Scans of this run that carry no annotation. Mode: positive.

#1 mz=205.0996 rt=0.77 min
- S > 30 %: 146.0587; 188.0706
- M 5–30 %: 116.0579; 118.0639; 128.9506; 143.0722; 143.9994; 144.0828; 145.9302; 159.0889; 189.0730
- W ≤ 5 %: 91.0550; 115.0526; 117.0569; 132.0842; 134.0591; 135.9487; 163.9418; 170.0654; 190.0708

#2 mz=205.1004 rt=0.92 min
- S > 30 %: 188.0705
- M 5–30 %: 115.0546; 118.0642; 132.0786; 144.0816; 146.0589; 159.0954; 163.9400; 170.0625; 189.0750
- W ≤ 5 %: 91.0562; 117.0571; 130.0223; 130.0663; 140.0497; 143.0759; 146.0872; 160.0945; 180.0244; 181.9516

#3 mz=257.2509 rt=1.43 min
- S > 30 %: 257.2474
- M 5–30 %: 89.0600; 95.0508; 97.0656; 97.1011; 100.9367; 103.0759; 107.0981; 111.0766; 117.0907; 125.0930; 131.0855; 139.1125; 145.1228; 153.1250; 163.1476; 167.1460; 168.1484; 173.1548; 187.1672; 188.1678; 201.1110; 205.1801; 213.9289; 219.2142; 220.2148; 237.1077; 237.2176

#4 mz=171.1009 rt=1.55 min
- S > 30 %: 171.0992
- M 5–30 %: 109.0264; 113.0613; 119.0428; 123.0786; 131.9931; 137.0613; 138.0407; 141.0869; 142.0595; 150.0187; 151.0721; 169.0493; 169.0778
- W ≤ 5 %: 141.0504

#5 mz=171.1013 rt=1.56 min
- S > 30 %: 171.0994
- M 5–30 %: 92.9708; 95.0857; 112.9505; 116.0702; 126.0318; 130.0451; 130.9661; 131.9474; 136.1249; 141.0515; 147.0260; 148.9730; 150.0158; 155.1035; 169.0560

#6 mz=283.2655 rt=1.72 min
- S > 30 %: 107.0879; 115.9803; 125.0961; 141.9810; 145.1253; 158.1617; 163.1511; 171.1352; 175.0891; 191.1715; 205.0008; 211.9503; 242.1210; 243.2254; 244.1112; 260.9099; 263.2383; 264.0923; 265.2535; 266.1804; 266.2582; 268.1497; 272.0969; 283.2656
- M 5–30 %: 223.0962; 247.2381

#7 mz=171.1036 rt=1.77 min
- S > 30 %: 111.0138; 132.0023; 137.0615; 141.0538; 169.0453; 169.0883
- M 5–30 %: 80.9620; 124.0843; 130.9878; 139.0775; 139.9417; 144.1403; 146.0321; 154.0213; 155.1053

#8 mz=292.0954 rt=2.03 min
- S > 30 %: 123.0436; 139.0385
- M 5–30 %: 91.0543; 115.0509; 119.0516; 127.0338; 133.0666; 135.0417; 136.0750; 140.0415; 143.0422; 147.0117; 147.0386; 151.0356; 163.0396; 165.0507; 166.0643; 173.0747; 174.0989; 193.0621; 207.0622; 233.0744; 234.0656; 249.0795; 249.1037; 251.0831; 251.1979; 267.9059

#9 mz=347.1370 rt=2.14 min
- S > 30 %: 185.0801
- M 5–30 %: 110.0366; 111.0475; 116.0553; 125.0273; 125.0568; 139.0415; 147.0464; 153.0536; 153.0728; 154.0594; 155.0693; 161.1286; 171.1030; 186.0807; 195.0617; 196.1490; 199.1004; 254.1400; 259.1244; 260.1720; 261.0417; 270.1657; 277.1876; 296.1882; 314.1944; 329.1066; 329.2096

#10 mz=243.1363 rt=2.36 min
- S > 30 %: 132.1025; 197.1288; 207.1347
- M 5–30 %: 92.0549; 112.0805; 113.0691; 125.0962; 129.0667; 140.0055; 147.0791; 149.1357; 152.1517; 167.1013; 169.1297; 174.0568; 177.9790; 183.0990; 183.1833; 192.0826; 198.1314; 199.1508; 205.2002; 211.1313; 217.0752; 224.1433; 225.1185; 228.1267; 241.1411

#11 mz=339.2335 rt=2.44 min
- S > 30 %: 143.0824; 294.2064; 337.1022; 337.1790
- M 5–30 %: 96.0829; 110.0961; 112.1078; 125.0650; 127.0741; 134.1006; 137.1312; 160.1130; 173.1295; 183.1088; 189.1128; 195.1033; 251.0150; 263.1660; 268.0554; 283.2043; 285.1348; 287.1324; 295.0629; 311.1639; 319.0799; 320.1462; 324.2174; 325.2247

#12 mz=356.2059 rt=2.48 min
- S > 30 %: 354.1908; 356.2046
- M 5–30 %: 109.0888; 120.0646; 123.0434; 123.9979; 154.1249; 159.1084; 177.1658; 188.0563; 209.1551; 228.1326; 236.0744; 242.0841; 246.0723; 275.0765; 314.3072; 322.1994; 336.1873; 339.2301; 340.1561; 352.1617

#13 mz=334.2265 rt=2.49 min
- S > 30 %: 223.1700; 298.2006
- M 5–30 %: 105.0720; 125.0962; 145.1021; 149.0589; 151.0753; 177.1234; 185.1290; 187.1510; 188.1516; 200.1256; 203.1451; 205.1599; 214.1439; 224.1758; 241.1773; 252.1962; 254.1793; 256.1546; 278.1732; 280.1879; 281.1896; 296.1862; 299.2032; 314.1990; 316.2136; 317.2130

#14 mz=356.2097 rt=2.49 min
- S > 30 %: 354.1882
- M 5–30 %: 167.1009; 181.0825; 210.1280; 219.1763; 241.9943; 247.1623; 281.1705; 282.1782; 293.1911; 297.1523; 313.3067; 315.1783; 323.7457; 336.1798; 338.2050; 339.2211; 340.2240; 341.2506

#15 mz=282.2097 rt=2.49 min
- S > 30 %: 282.2077
- M 5–30 %: 95.0838; 96.0802; 98.0967; 107.0854; 109.0970; 116.0746; 121.0272; 130.0678; 151.0795; 166.0796; 187.1494; 191.1051; 193.0842; 206.0498; 209.1119; 211.1292; 221.1098; 226.1133; 230.0888; 234.1446; 239.1819; 243.2361; 247.2462; 253.8294; 263.1387; 265.1417; 266.1395

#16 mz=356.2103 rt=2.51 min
- S > 30 %: 354.1877
- M 5–30 %: 114.0104; 115.0593; 123.0499; 147.0212; 155.0691; 163.0753; 181.0841; 205.1033; 221.1534; 225.0352; 237.1292; 241.1723; 245.1467; 259.0282; 264.0859; 268.1205; 277.1212; 294.2097; 313.2188; 314.3160; 320.1902; 321.2071; 331.2145; 338.1359; 340.2357; 341.2444; 354.1175

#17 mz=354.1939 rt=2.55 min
- S > 30 %: 145.0488; 145.1039; 207.1443; 211.0917; 214.1327; 266.0250; 296.1398; 309.1018; 313.2014; 339.2338; 352.1739; 352.2245
- M 5–30 %: 147.1153; 245.0971; 279.1620; 297.1825; 315.1643; 316.1993; 320.1098; 322.2058; 336.1789

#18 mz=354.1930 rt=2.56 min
- S > 30 %: 354.1884
- M 5–30 %: 107.0529; 215.0996; 336.1786; 347.3745; 352.1692
- W ≤ 5 %: 144.0758; 169.0584; 195.0894; 202.1076; 232.1107; 252.0808; 278.1416; 280.1883; 307.1543; 308.1828; 317.1580; 318.1686; 318.2104; 320.1142; 320.1818; 321.1537; 333.1822; 335.2394; 337.1749; 338.2383; 352.2233

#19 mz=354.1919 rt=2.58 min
- S > 30 %: 354.1884
- M 5–30 %: 352.1687
- W ≤ 5 %: 136.0183; 139.1103; 181.0450; 183.0623; 209.1147; 219.0658; 220.0733; 221.1009; 223.1573; 240.0898; 244.0802; 263.1789; 277.1941; 279.1538; 285.1516; 289.1911; 309.1331; 318.0863; 320.1142; 321.1074; 322.1807; 329.1030; 334.2209; 336.1805; 338.7175; 339.2263

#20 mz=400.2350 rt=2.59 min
- S > 30 %: 398.2191; 400.2309
- M 5–30 %: 109.0617; 136.1064; 155.0667; 185.1664; 191.0562; 205.0863; 207.1042; 209.0543; 212.0575; 224.0075; 224.1146; 225.1427; 236.0742; 243.0129; 249.0752; 258.0788; 265.0950; 266.1526; 282.0946; 287.1628; 322.1878; 324.2108; 329.0904; 343.1152; 397.2362; 398.2786

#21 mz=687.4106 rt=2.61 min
- S > 30 %: 354.1890; 355.1927; 356.2009
- M 5–30 %: 103.0531; 131.0834; 214.1036; 224.0849; 250.1434; 253.1585; 254.1052; 260.1688; 261.1189; 265.1696; 267.1488; 278.1716; 279.1690; 283.0941; 284.0952; 286.1699; 293.1878; 336.1780; 357.2016; 400.2293; 402.0132; 431.1648; 444.6819; 681.3340; 684.9767

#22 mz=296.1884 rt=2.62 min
- S > 30 %: 257.2475
- M 5–30 %: 93.0764; 102.0946; 109.1007; 121.1021; 133.0965; 139.0752; 145.1028; 156.0780; 157.0825; 165.1586; 168.0790; 173.1594; 177.1643; 181.0853; 187.1459; 200.1257; 200.9816; 209.0516; 211.0730; 219.2082; 221.1520; 223.1684; 239.2355; 258.2480; 275.2581; 276.2647; 296.1901

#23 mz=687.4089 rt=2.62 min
- S > 30 %: 354.1897
- M 5–30 %: 279.1556; 352.1729; 355.1885; 356.1485; 356.2023; 357.2075; 370.1509; 400.2313; 418.1735; 578.7620; 680.3071
- W ≤ 5 %: 131.0834; 145.0560; 162.0283; 166.0874; 195.0729; 212.1185; 222.1103; 241.9976; 285.1753; 338.1728; 341.1921; 361.1070; 401.2201; 572.7274; 633.4658; 684.1914

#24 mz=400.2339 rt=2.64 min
- S > 30 %: 400.2306
- M 5–30 %: 398.2166
- W ≤ 5 %: 98.9749; 153.0998; 155.0716; 156.1008; 157.0636; 174.1434; 181.0798; 188.0589; 189.0499; 215.1987; 221.0240; 229.0435; 229.0735; 255.0791; 267.1902; 272.1921; 284.1456; 293.0412; 294.1347; 301.1110; 308.1272; 326.1898; 329.1157; 352.1299; 385.2342; 386.2142

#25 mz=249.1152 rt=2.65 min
- S > 30 %: 249.1127
- M 5–30 %: 107.0488; 115.0523; 117.0734; 128.0643; 131.0860; 147.0453; 159.0821; 161.0965; 178.9298; 189.0896; 204.0776; 216.0716; 231.1019; 247.1024
- W ≤ 5 %: 105.0698; 116.0655; 131.0488; 133.0616; 143.0847; 145.0626; 172.0476; 174.0705; 187.0818; 201.0857; 205.0805; 220.0703; 228.1206

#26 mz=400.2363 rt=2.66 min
- S > 30 %: 124.0753; 129.0720; 158.0768; 162.0965; 183.0784; 195.0672; 203.1434; 205.9612; 219.0863; 220.1028; 231.0638; 241.1661; 257.0832; 266.1448; 271.0485; 293.0854; 294.1620; 319.1722; 320.0909; 331.1096; 344.1433; 352.1336; 353.1790; 367.2339; 380.2045; 385.2068; 397.2124; 398.2139

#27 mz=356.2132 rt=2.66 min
- S > 30 %: 354.1869
- M 5–30 %: 105.0709; 131.0862; 141.0889; 154.0113; 156.0585; 167.9165; 184.1101; 186.1091; 207.0727; 226.1251; 228.1270; 229.1578; 230.1008; 244.1578; 245.1467; 247.1700; 252.1123; 265.1848; 266.0540; 266.1999; 292.1774; 298.1651; 320.1924; 322.1960; 328.1065; 336.1743; 340.2078

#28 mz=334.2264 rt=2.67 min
- S > 30 %: 187.1483; 205.1586; 223.1692; 280.1894; 296.1849; 298.2007
- M 5–30 %: 105.0698; 111.0796; 119.0847; 121.0988; 131.0851; 133.1036; 177.1610; 200.1273; 203.1441; 221.1546; 224.1710; 230.1374; 239.1625; 240.1622; 241.1804; 252.1959; 254.1733; 281.1930; 299.2053; 305.0986; 314.1938; 316.2109

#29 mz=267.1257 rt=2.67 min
- S > 30 %: 249.1129
- M 5–30 %: 115.0530; 116.0602; 133.0986; 144.0555; 157.0621; 159.0796; 174.0647; 187.0733; 188.0807; 189.0895; 196.0987; 207.0985; 209.1158; 219.1090; 229.2152; 231.0995; 250.1169; 265.0998; 265.1418
- W ≤ 5 %: 104.0605; 128.0635; 133.0665; 135.1132; 177.1297; 248.0784; 249.1850; 254.1716

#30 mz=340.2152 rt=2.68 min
- S > 30 %: 340.2119
- M 5–30 %: 105.0424; 109.0929; 110.0418; 119.0840; 126.9822; 130.0497; 163.0721; 168.1043; 174.1172; 181.0484; 182.0066; 199.0602; 200.1267; 211.1407; 229.1548; 231.1757; 240.1558; 247.1962; 264.1926; 267.2032; 273.0686; 293.1399; 321.1038; 322.2025; 325.0929; 329.1084; 338.2010

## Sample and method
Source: Homo sapiens
Mass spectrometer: maXis
Study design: Skin swabs from two human subjects were collected over a grid of body sites and time points to map molecules across the skin surface. Beauty products, chemical standards, cosmetic ingredients, human cells and microbe extracts were run as references for molecular networking.
Material: skin swab
Data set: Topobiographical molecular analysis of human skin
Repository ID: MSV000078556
